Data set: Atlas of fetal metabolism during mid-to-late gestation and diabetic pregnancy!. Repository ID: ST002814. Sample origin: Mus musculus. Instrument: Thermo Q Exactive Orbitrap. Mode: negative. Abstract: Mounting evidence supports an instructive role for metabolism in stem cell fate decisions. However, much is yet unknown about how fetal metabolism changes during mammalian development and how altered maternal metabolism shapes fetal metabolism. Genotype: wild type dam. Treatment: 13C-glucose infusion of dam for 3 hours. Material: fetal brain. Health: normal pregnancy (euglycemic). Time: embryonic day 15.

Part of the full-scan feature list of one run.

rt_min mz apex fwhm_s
13.01 293.062 8.6e4 30
13.01 182.991 8.1e4 34
13.01 174.953 7.5e4 205
13.01 271.080 7.0e4 30
13.01 229.061 6.1e4 26
13.01 257.086 6.0e4 30
13.01 174.100 5.8e4 26
13.01 213.083 5.6e4 26
13.01 391.178 4.8e4 23
13.01 118.049 4.8e4 103
13.01 253.076 4.5e4 30
13.01 315.044 4.1e4 34
13.01 295.032 3.4e4 34
13.01 211.059 3.3e4 30
13.01 156.076 2.7e4 23
13.01 521.325 2.4e4 13
13.01 319.047 2.4e4 30
13.01 445.191 1.9e4 13
13.01 467.173 1.8e4 16
13.01 295.041 1.7e4 30
13.01 475.161 1.6e4 20
13.01 391.166 1.5e4 16
13.01 527.955 1.5e4 127
13.01 329.070 1.5e4 20
13.01 385.031 1.4e4 30
13.01 337.026 1.4e4 30
13.01 489.156 1.3e4 13
13.06 279.068 7.7e4 34
13.06 301.049 6.9e4 30
13.06 384.191 6.5e4 30
13.06 178.058 6.4e4 30
13.06 173.044 2.9e4 23
13.06 173.080 2.7e4 26
13.06 251.093 2.1e4 26
13.06 251.052 1.6e4 26
13.06 369.184 1.5e4 16
13.06 407.047 1.5e4 26
13.06 485.024 1.5e4 26
13.06 317.023 1.4e4 30
13.12 182.937 7.6e4 17
13.12 184.934 2.5e4 26
13.12 341.042 1.6e4 27
13.12 216.927 1.4e4 100
13.17 335.025 2.0e4 27
13.17 94.969 1.9e4 82
13.17 317.873 1.9e4 30
13.17 155.945 1.7e4 86
13.23 136.948 2.4e4 260
13.23 233.923 1.9e4 114
13.28 136.961 2.8e4 229
13.28 182.998 2.1e4 79
13.34 182.996 2.8e4 27
13.34 286.012 1.6e4 253
13.40 176.941 2.8e4 305
13.40 192.918 2.2e4 257
13.40 197.956 1.3e4 187
13.46 449.103 1.9e5 21
13.46 224.048 4.5e4 21
13.46 471.085 3.5e4 21
13.46 258.891 1.4e4 209
13.46 493.068 1.2e4 14
13.46 236.920 1.2e4 219
13.52 184.936 1.9e4 44
13.52 196.927 1.9e4 198
13.52 320.895 1.7e4 163
13.52 315.065 1.5e4 24
13.57 209.101 8.2e4 28
13.57 118.950 4.3e4 291
13.57 220.935 2.7e4 298
13.57 249.093 2.0e4 28
13.57 152.925 1.9e4 236
13.57 293.083 1.6e4 28
13.57 307.078 1.6e4 28
13.63 94.991 2.2e5 64
13.63 158.942 5.3e4 312
13.63 174.961 1.7e4 184
13.63 180.951 1.5e4 187
13.69 310.901 2.1e4 128
13.69 174.917 1.3e4 285
13.74 182.981 2.2e4 21
13.80 139.005 2.3e4 277
13.80 471.960 1.4e4 21
13.86 260.873 1.7e5 24
13.86 170.995 1.3e5 295
13.86 118.941 9.7e4 31
13.86 282.855 5.5e4 24
13.86 208.933 2.1e4 157
13.86 358.849 2.0e4 28
13.86 322.847 1.9e4 24
13.86 184.936 1.7e4 31
13.86 276.846 1.7e4 24
13.86 300.852 1.6e4 31
13.86 240.895 1.5e4 28
13.92 378.842 2.6e4 24
13.98 183.030 5.2e4 25
14.10 298.912 3.7e4 270
14.16 182.938 7.4e4 25
14.16 358.836 2.5e4 53
14.16 325.183 2.3e4 545
14.21 340.838 1.3e5 25
14.21 182.896 6.4e4 25
14.21 183.027 5.2e4 49
14.21 384.803 2.0e4 21
14.28 158.924 1.6e5 28
14.28 362.821 4.7e4 25
14.28 178.914 3.0e4 32
14.28 184.951 2.3e4 125
14.28 380.818 1.5e4 32
14.28 320.861 1.4e4 32
14.33 184.932 3.1e4 105
14.33 105.934 2.0e4 336
14.33 484.878 1.6e4 91
14.33 388.890 1.6e4 260
14.45 182.897 7.3e4 24
14.51 250.036 6.8e4 312
14.57 182.956 8.0e4 182
14.57 182.987 7.9e4 130
14.57 206.045 7.7e4 322
14.63 235.952 8.2e4 171
14.63 182.982 2.0e4 24
14.63 313.930 1.9e4 84
14.68 305.993 1.2e4 278
14.80 398.823 8.2e4 24
14.80 209.892 2.8e4 24
14.80 420.805 1.7e4 21
14.80 198.907 1.6e4 24
14.86 185.027 2.3e4 49
14.86 184.951 2.2e4 63
14.92 182.895 4.6e4 21
14.92 182.979 3.1e4 49
14.92 430.872 1.5e4 213
14.98 194.939 2.6e4 264
14.98 142.962 1.5e4 292
14.98 141.965 1.4e4 302
15.10 132.983 1.6e4 267
15.27 182.896 6.4e4 18
15.27 182.945 2.9e4 56
15.33 148.960 1.8e4 261
15.33 182.942 1.4e4 147
15.39 182.937 8.1e4 39
15.39 94.970 1.8e4 28
15.39 152.970 1.2e4 257
15.50 232.936 1.3e4 230
15.56 140.964 1.0e5 305
15.56 172.916 1.5e4 282
15.62 74.992 5.6e4 470
15.68 416.832 1.4e4 209
15.68 370.851 1.4e4 167
15.74 182.992 4.1e4 25
15.74 184.953 2.2e4 21
15.80 184.931 3.3e4 32
15.80 94.969 2.2e4 196
15.86 290.016 1.2e4 268
15.92 268.070 2.4e4 267
15.92 252.943 2.3e4 227
15.92 212.949 1.5e4 192
15.92 188.953 1.3e4 258
15.98 182.938 7.7e4 24
15.98 134.959 4.2e4 450
15.98 276.925 2.0e4 170
15.98 270.892 1.4e4 188
15.98 184.937 1.2e4 117
16.03 406.901 1.4e5 216
16.09 372.875 2.3e4 195
16.09 350.893 1.4e4 167
16.09 184.895 1.4e4 59
16.15 354.903 1.2e4 216
16.20 329.923 3.3e4 203
16.26 234.931 1.7e4 261
16.26 255.918 1.7e4 198
16.32 183.028 6.5e4 31
16.32 94.967 1.3e4 94
16.38 348.860 1.3e4 174
16.44 328.924 2.2e5 224
16.44 256.915 1.2e4 195
16.49 182.956 8.1e4 86
16.49 182.937 7.3e4 17
16.49 182.898 5.3e4 41
16.49 388.852 1.3e4 217
16.49 117.039 1.3e4 312
16.55 332.895 4.9e4 202
16.55 251.946 2.8e4 209
16.55 238.890 1.8e4 38
16.55 292.915 1.5e4 146
16.61 314.885 1.0e5 234
16.61 183.029 6.0e4 14
16.61 392.862 4.2e4 206
16.61 312.909 1.3e4 118
16.61 316.881 1.3e4 223
16.66 173.969 1.4e4 202
16.72 414.843 3.2e4 213
16.72 330.921 2.2e4 192
16.78 165.942 1.3e4 285
16.83 254.918 1.6e5 223
16.83 182.987 7.1e4 14
16.83 154.958 5.3e4 234
16.83 154.971 2.6e4 167
16.83 118.007 1.6e4 275
16.83 214.932 1.3e4 268
16.83 370.892 1.2e4 150
